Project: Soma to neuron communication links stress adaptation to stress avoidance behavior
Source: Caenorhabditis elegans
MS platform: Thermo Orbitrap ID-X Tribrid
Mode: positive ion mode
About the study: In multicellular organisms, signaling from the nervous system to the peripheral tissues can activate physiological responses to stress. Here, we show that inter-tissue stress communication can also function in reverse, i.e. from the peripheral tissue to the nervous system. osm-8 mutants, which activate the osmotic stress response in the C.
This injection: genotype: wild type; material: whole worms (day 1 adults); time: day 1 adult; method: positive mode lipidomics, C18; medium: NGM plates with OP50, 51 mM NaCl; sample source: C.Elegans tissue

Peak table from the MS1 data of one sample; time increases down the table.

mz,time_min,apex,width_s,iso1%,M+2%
657.6031,15.22,7.4e5,8,47,-
489.5395,15.22,6.5e5,8,40,-
830.6731,15.22,4.8e5,11,52,-
782.5702,15.22,4.5e5,8,52,-
794.6034,15.22,3.2e5,6,53,-
700.6451,15.22,2.5e5,8,-,-
688.5874,15.22,2.2e5,12,57,-
821.6753,15.22,1.5e5,6,-,-
872.6844,15.24,9.2e5,11,48,15
766.5747,15.24,8.1e5,9,51,-
678.5437,15.24,2.5e5,8,50,-
772.5848,15.24,2.4e5,14,47,-
734.6066,15.24,1.6e5,8,-,-
811.6296,15.27,1.6e6,14,52,18
789.6856,15.27,8.0e5,9,-,-
684.2031,15.27,5.0e5,8,65,42
847.7007,15.27,4.6e5,11,64,-
1489.1402,15.29,1.7e5,8,-,-
1462.1200,15.29,1.7e5,17,97,-
789.5994,15.32,6.0e5,8,48,-
1490.1123,15.32,4.4e5,8,102,47
754.6187,15.32,3.7e5,8,51,-
780.5512,15.32,2.3e5,14,-,-
789.5822,15.32,1.8e5,9,-,-
796.6210,15.34,8.5e5,9,47,-
702.5435,15.34,7.0e5,8,41,-
754.5357,15.34,2.1e5,8,39,-
908.6842,15.34,2.0e5,6,58,-
1465.1034,15.34,1.9e5,6,-,-
777.6129,15.34,1.9e5,6,-,-
810.5979,15.37,1.5e6,11,49,10
788.6546,15.37,2.5e5,11,-,-
544.4937,15.39,1.2e6,8,35,-
672.5565,15.39,7.2e5,9,47,-
760.6406,15.39,7.0e5,9,27,-
674.5732,15.39,2.9e5,8,60,-
572.5250,15.42,4.4e5,5,-,-
651.4962,15.42,3.1e5,8,-,-
770.5694,15.45,8.1e5,8,45,-
717.5907,15.45,6.4e5,9,53,14
853.6483,15.45,1.9e5,17,-,-
288.1806,15.45,1.9e5,47,-,-
738.5667,15.47,1.2e6,6,60,24
750.5405,15.47,1.1e6,9,44,-
766.5980,15.47,5.4e5,8,55,-
1486.1213,15.47,4.4e5,9,100,56
779.5932,15.47,4.0e5,6,54,-
627.4962,15.47,3.2e5,11,-,-
829.6789,15.47,2.8e5,8,-,-
452.2491,15.47,1.7e5,30,-,-
720.5541,15.50,1.5e6,8,50,14
775.6325,15.50,6.1e5,8,44,-
815.6629,15.50,6.0e5,9,51,-
650.5720,15.50,5.5e5,8,42,-
477.5031,15.50,4.7e5,6,-,-
495.5138,15.50,4.4e5,6,38,-
1482.1271,15.50,3.0e5,6,98,-
628.4995,15.50,2.5e5,11,-,-
1448.1058,15.50,2.5e5,6,83,-
540.5716,15.50,2.3e5,8,-,-
1474.1220,15.50,1.6e5,8,90,-
437.3456,15.52,4.5e5,27,-,-
1418.0955,15.52,3.9e5,6,78,-
849.7135,15.52,1.6e5,6,-,-
584.5251,15.55,7.2e5,8,40,-
786.6371,15.55,5.5e5,8,55,-
758.6869,15.55,2.1e5,6,-,-
712.5254,15.55,2.0e5,6,-,-
388.2331,15.55,1.8e5,73,-,-
422.2750,15.55,1.8e5,24,-,-
290.1963,15.55,1.7e5,29,-,-
466.3012,15.55,1.5e5,24,-,-
840.6478,15.57,1.0e6,8,51,17
686.5721,15.57,8.2e5,8,45,-
776.6160,15.57,3.4e5,9,-,-
589.4805,15.57,3.3e5,8,39,-
464.2855,15.57,2.6e5,29,-,-
730.6557,15.57,2.5e5,6,-,-
434.2749,15.57,2.1e5,33,-,-
358.2226,15.57,1.5e5,32,-,-
784.5853,15.60,1.9e6,8,47,14
760.6217,15.60,1.8e6,9,51,13
838.6327,15.60,9.0e5,8,54,-
708.5118,15.60,3.7e5,27,-,-
374.2538,15.60,2.4e5,29,-,-
478.3012,15.60,1.9e5,29,-,-
766.5745,15.62,1.3e6,9,50,-
836.6138,15.62,7.8e5,11,52,-
774.6009,15.62,6.9e5,9,54,-
758.6060,15.62,4.9e5,8,43,-
700.5516,15.62,4.1e5,9,45,-
728.5817,15.62,2.5e5,6,57,-
688.6087,15.62,2.3e5,6,-,-
721.5072,15.62,2.0e5,33,-,-
418.2800,15.62,1.7e5,32,-,-
796.5851,15.65,2.0e6,8,52,15
747.6013,15.65,1.6e6,9,46,13
768.5908,15.65,9.8e5,9,48,11
610.5407,15.65,8.2e5,9,46,-
350.2174,15.65,4.0e5,27,-,-
634.5407,15.65,2.9e5,6,-,-
392.2645,15.65,2.9e5,27,23,-
714.6241,15.65,1.7e5,14,52,-
756.5906,15.67,1.1e6,12,49,-
688.5878,15.67,5.3e5,6,43,-
364.2331,15.67,4.9e5,26,-,-
665.5119,15.67,4.3e5,6,42,-
408.2593,15.67,4.3e5,23,-,-
420.2593,15.67,4.2e5,29,-,-
390.2488,15.67,4.2e5,30,19,-
352.2331,15.67,2.8e5,23,-,-
462.3063,15.67,2.2e5,27,-,-
402.2488,15.67,2.0e5,27,-,-
446.3113,15.67,1.7e5,27,-,-
378.2487,15.67,1.7e5,36,-,-
615.4976,15.67,1.7e5,8,-,-
450.3063,15.67,1.7e5,21,-,-
506.3325,15.67,1.7e5,33,-,-
677.5115,15.70,2.1e6,8,47,14
798.6371,15.70,1.5e6,11,57,15
436.3422,15.70,1.5e6,27,-,-
413.2663,15.70,5.9e5,26,23,-
744.5907,15.70,4.6e5,6,42,-
698.5719,15.70,4.1e5,8,-,-
750.5588,15.70,3.1e5,21,60,-
332.2069,15.70,2.7e5,27,-,-
432.2957,15.70,2.6e5,24,-,-
348.2382,15.70,2.3e5,26,-,-
353.3049,15.70,2.2e5,6,-,-
300.1807,15.70,1.9e5,29,-,-
438.2698,15.70,1.5e5,27,-,-
852.6475,15.72,1.1e6,8,51,17
792.6131,15.72,5.4e5,8,66,-
969.7115,15.72,3.8e5,8,61,-
436.2542,15.72,2.9e5,30,-,-
566.5507,15.72,2.5e5,8,-,-
693.4857,15.72,2.0e5,6,-,-
709.5151,15.72,1.9e5,26,-,-
713.5830,15.72,1.7e5,9,-,-
764.5824,15.75,1.6e6,6,58,-
752.5562,15.75,1.2e6,8,45,-
817.6790,15.75,4.1e5,9,66,-
392.2280,15.75,3.4e5,243,-,-
348.2018,15.75,2.6e5,35,-,-
805.6097,15.75,2.1e5,6,-,-
697.3655,15.75,2.1e5,6,-,-
664.6027,15.78,2.7e5,6,-,-
778.5747,15.78,2.7e5,8,57,-
619.5455,15.78,2.3e5,6,-,-
831.6950,15.78,2.3e5,8,-,-
494.4933,15.78,2.1e5,6,-,-
596.5614,15.80,1.6e6,9,41,-
808.5850,15.80,1.4e6,6,48,-
578.5507,15.80,7.6e5,9,49,-
720.5541,15.80,6.9e5,8,46,-
686.5931,15.80,2.9e5,9,52,-
1473.1437,15.80,2.0e5,9,-,-
1423.1301,15.80,1.6e5,9,-,-
1492.1300,15.83,1.2e6,6,99,43
826.6318,15.83,7.0e5,8,48,-
768.5511,15.83,5.2e5,9,58,-
1446.1265,15.83,4.3e5,9,109,58
791.6279,15.83,3.3e5,9,37,-
1488.1368,15.83,2.6e5,6,76,-
1438.1204,15.83,2.2e5,6,68,-
858.6237,15.83,2.1e5,6,78,-
833.6743,15.83,1.6e5,8,-,-
847.6894,15.83,1.6e5,8,59,-
1463.1241,15.85,7.0e5,6,64,23
834.6695,15.85,5.7e5,8,55,-
798.5986,15.85,3.1e5,9,38,-
860.6847,15.85,2.9e5,11,45,-
544.4937,15.85,2.8e5,6,-,-
1484.1430,15.85,2.5e5,11,93,49
738.5406,15.85,2.4e5,8,46,-
658.5618,15.85,1.8e5,9,-,-
648.5563,15.88,8.7e5,17,39,11
844.6896,15.88,5.0e5,8,41,-
1470.1261,15.88,4.0e5,6,116,49
872.6847,15.90,2.1e6,9,48,14
791.6636,15.90,1.1e6,9,55,18
836.6134,15.90,9.0e5,9,53,13
784.5847,15.90,8.6e5,8,58,-
776.5562,15.90,3.3e5,8,52,-
760.6212,15.93,9.5e5,8,49,13
773.6902,15.93,8.6e5,9,-,-
1489.2046,15.93,5.3e5,9,102,55
628.5875,15.95,1.8e6,6,47,10
831.7061,15.95,1.5e6,9,41,-
406.3036,15.95,1.7e5,8,51,-
610.5406,15.98,7.2e5,8,53,11
852.6471,15.98,7.2e5,8,65,20
766.5736,16.00,1.4e6,8,59,-
714.6246,16.00,8.6e5,6,47,-
664.5876,16.00,5.4e5,8,52,-
641.5115,16.00,4.9e5,8,38,-
807.6814,16.00,1.7e5,15,-,-
743.6591,16.00,1.6e5,6,-,-
511.5085,16.03,2.0e6,8,38,-
764.5825,16.03,9.4e5,8,66,-
796.5853,16.03,6.2e5,8,51,-
413.2662,16.03,6.1e5,9,-,-
437.3456,16.03,5.0e5,35,-,-
670.6342,16.03,4.7e5,6,-,-
493.4979,16.03,4.5e5,8,-,-
304.1755,16.03,2.1e5,246,-,-
688.5508,16.03,2.1e5,9,-,-
835.6898,16.05,1.0e6,8,45,-
598.5406,16.05,8.9e5,8,39,-
556.5664,16.05,6.1e5,6,-,-
622.5770,16.05,2.3e5,8,-,-
554.5507,16.05,1.9e5,6,-,-
603.4960,16.05,1.8e5,9,-,-
525.5606,16.08,5.5e5,6,-,-
759.6372,16.08,4.9e5,8,65,-
684.6137,16.08,4.5e5,6,-,-
672.6505,16.08,4.4e5,8,-,-
725.6401,16.08,1.8e5,6,-,-
341.1958,16.08,1.5e5,216,-,-
691.5845,16.10,1.8e6,9,44,9
1355.2249,16.10,1.6e6,6,-,-
712.6450,16.10,1.5e6,6,50,-
756.7073,16.10,1.3e6,8,55,16
497.5292,16.10,1.1e6,6,34,-
808.6269,16.10,8.0e5,9,56,18
461.5081,16.10,6.2e5,8,-,-
770.7230,16.10,4.0e5,8,57,-
624.5929,16.10,2.5e5,9,-,-
833.7096,16.10,2.4e5,8,-,-
742.6917,16.10,2.2e5,8,-,-
728.6763,16.10,2.0e5,6,-,-
740.5562,16.10,1.8e5,14,-,-
776.6161,16.13,2.1e6,9,48,13
1142.6449,16.13,1.7e5,8,-,-
825.6450,16.15,5.7e5,11,52,-
812.6526,16.15,4.5e5,8,54,-
800.6160,16.15,4.3e5,9,-,-
738.5405,16.15,3.4e5,8,49,-
1434.1247,16.15,3.1e5,6,76,48
714.5673,16.15,2.8e5,6,-,-
649.5597,16.18,4.6e5,6,-,-
778.5719,16.18,2.4e5,6,-,-
686.5718,16.21,1.4e6,8,48,-
840.6473,16.21,1.1e6,9,63,14
341.3048,16.21,7.3e5,8,-,-
681.4848,16.21,4.8e5,9,50,-
701.5825,16.21,4.5e5,6,54,-
615.4967,16.21,4.3e5,8,52,-
638.5724,16.21,4.0e5,6,-,-
325.2736,16.21,2.7e5,6,-,-
418.2436,16.21,2.7e5,259,-,-
360.2018,16.21,1.8e5,224,-,-
741.5544,16.23,9.9e5,6,-,-
784.5849,16.23,5.5e5,8,52,-
643.5299,16.23,5.4e5,8,-,-
436.2541,16.23,2.8e5,236,-,-
522.3273,16.23,1.6e5,32,-,-
672.6503,16.26,6.8e5,8,-,-
525.5606,16.26,5.5e5,8,-,-
661.5865,16.26,4.7e5,5,-,-
478.3891,16.26,4.4e5,24,-,-
507.5499,16.26,4.3e5,8,-,-
364.2330,16.26,4.2e5,35,20,-
676.5300,16.26,4.2e5,8,-,-
655.6237,16.26,3.7e5,9,-,-
350.2174,16.26,3.6e5,33,-,-
794.5667,16.26,3.0e5,8,-,-
790.5980,16.26,2.7e5,11,54,-
352.2330,16.26,2.5e5,24,-,-
432.2956,16.26,2.5e5,24,-,-
764.5560,16.26,2.2e5,8,34,-
434.2748,16.26,2.1e5,37,-,-
422.2749,16.26,1.9e5,21,-,-
446.3112,16.26,1.7e5,37,-,-
818.6713,16.28,1.2e6,8,51,16
708.5115,16.28,3.4e5,37,-,-
348.2381,16.28,1.9e5,37,-,-
704.5592,16.31,1.4e6,8,42,8
800.6528,16.31,6.7e5,9,46,-
966.7721,16.31,5.2e5,6,-,-
768.5912,16.31,4.2e5,11,62,-
857.6713,16.31,2.7e5,6,62,-
758.6062,16.31,2.1e5,6,-,-
679.4308,16.33,1.7e6,8,50,-
790.6319,16.33,1.0e6,9,52,-
724.4889,16.33,9.2e5,6,61,-
690.6037,16.33,5.0e5,8,45,-
633.6159,16.33,4.7e5,6,-,-
852.6484,16.33,4.2e5,8,78,-
667.5280,16.33,3.3e5,8,49,-
575.5034,16.33,2.4e5,8,-,-
299.2580,16.33,2.3e5,8,-,-
674.5718,16.36,1.8e6,8,51,15
1488.1732,16.36,1.3e6,6,92,42
766.5721,16.36,8.4e5,9,49,-
886.7005,16.36,3.6e5,8,60,-
850.6296,16.36,3.4e5,9,66,-
702.6028,16.36,2.6e5,8,-,-
845.7109,16.36,2.4e5,5,-,-
798.6375,16.36,2.4e5,6,-,-
844.6418,16.36,2.1e5,9,-,-
1462.1580,16.38,1.1e6,8,86,44
860.6849,16.38,8.5e5,8,58,-
810.6008,16.38,8.2e5,8,49,18
832.6901,16.38,5.7e5,8,56,-
796.6189,16.38,4.3e5,8,61,-
824.6133,16.41,6.5e5,9,47,15
1436.1422,16.41,5.3e5,6,86,-
761.6166,16.41,3.0e5,8,63,-
787.6686,16.43,2.0e6,9,50,-
768.6135,16.43,1.2e6,6,58,-
740.5571,16.43,5.6e5,8,-,-
745.5380,16.43,4.1e5,6,-,-
766.5978,16.43,2.2e5,6,-,-
624.5563,16.46,1.6e6,8,43,-
629.5124,16.46,3.4e5,5,-,-
786.6007,16.46,3.0e5,11,-,-
652.5881,16.46,2.7e5,6,-,-
462.3062,16.46,2.3e5,33,-,-
918.6812,16.46,1.7e5,8,74,-
648.5564,16.48,3.4e5,9,47,-
683.5819,16.51,2.1e6,8,47,-
511.5084,16.51,2.0e6,6,33,-
822.6006,16.51,1.9e6,6,62,-
784.7024,16.51,1.7e6,6,60,-
770.6521,16.51,7.4e5,6,45,-
742.6562,16.51,5.0e5,6,-,-
721.5374,16.51,4.3e5,6,-,-
890.6502,16.51,2.7e5,11,-,-
562.5554,16.51,2.2e5,8,-,-
274.1649,16.51,2.1e5,211,-,-
726.6242,16.53,2.1e6,8,51,-
1413.1487,16.53,1.0e6,6,-,-
580.5663,16.53,8.6e5,9,42,-
840.6464,16.53,7.9e5,8,63,-
1474.1574,16.53,6.4e5,6,97,-
1486.1572,16.53,4.9e5,6,-,-
325.2009,16.53,1.6e5,205,-,-
1340.1446,16.56,1.0e6,8,97,44
702.5670,16.56,8.9e5,8,40,49
1271.0498,16.56,8.6e5,6,60,-
858.7026,16.56,7.6e5,6,67,-
632.5590,16.56,6.8e5,9,40,-
1490.1524,16.56,6.4e5,8,73,37
655.6345,16.56,4.7e5,8,47,-
664.5512,16.56,4.2e5,8,45,-
697.6816,16.56,1.8e5,8,-,-
452.2490,16.56,1.7e5,79,-,-
752.5559,16.59,1.8e6,11,51,12
790.6319,16.59,1.6e6,8,50,13
831.6945,16.59,7.7e5,9,57,-
668.6303,16.59,4.5e5,6,-,-
788.6273,16.59,3.4e5,6,-,-
589.5550,16.59,2.4e5,8,-,-
462.2976,16.59,2.2e5,6,-,-
480.3083,16.59,2.0e5,6,-,-
583.5088,16.59,1.9e5,6,-,-
688.5872,16.59,1.6e5,17,-,-
570.5457,16.61,2.0e6,8,44,-
768.5898,16.61,1.1e6,8,59,-
770.6062,16.61,1.0e6,8,39,14
798.6005,16.61,1.0e6,9,45,-
547.4698,16.61,8.0e5,8,-,-
378.2123,16.61,7.6e5,376,-,-
583.5408,16.61,6.9e5,8,40,-
465.4668,16.61,3.4e5,6,-,-
1337.0964,16.61,3.3e5,6,-,-
598.5407,16.61,3.0e5,8,-,-
1482.1236,16.61,2.8e5,8,104,51
612.5941,16.61,2.7e5,11,-,-
613.5970,16.61,2.4e5,9,-,-
854.6625,16.61,2.3e5,8,-,-
325.2735,16.61,2.3e5,6,-,-
607.5291,16.61,1.8e5,8,-,-
652.5882,16.64,5.3e5,11,55,-
805.6792,16.64,3.4e5,8,41,-
339.2890,16.64,3.2e5,9,-,-
626.5365,16.64,2.7e5,6,-,-
690.5660,16.64,1.6e5,6,-,-
802.6585,16.64,1.6e5,8,-,-
629.5119,16.66,7.0e5,11,55,-
1372.1705,16.66,3.7e5,6,101,40
714.5670,16.66,3.0e5,8,-,-
404.2280,16.66,1.9e5,55,-,-
674.5718,16.69,1.6e6,6,44,-
664.5852,16.69,8.2e5,6,40,-
809.6506,16.69,7.7e5,8,53,-
413.2662,16.69,7.3e5,11,22,-
866.6627,16.69,5.7e5,8,73,-
687.6610,16.69,4.3e5,6,54,-
750.5581,16.69,4.0e5,11,-,-
781.5353,16.69,2.2e5,6,47,-
764.5737,16.69,1.6e5,9,71,-
786.6007,16.71,1.3e6,8,57,15
776.5799,16.71,1.1e6,9,45,11
565.5667,16.71,1.0e6,6,41,-
804.6114,16.71,6.2e5,8,52,-
610.6246,16.71,5.7e5,6,-,-
478.3891,16.71,5.3e5,11,-,-
810.6012,16.71,3.6e5,6,44,-
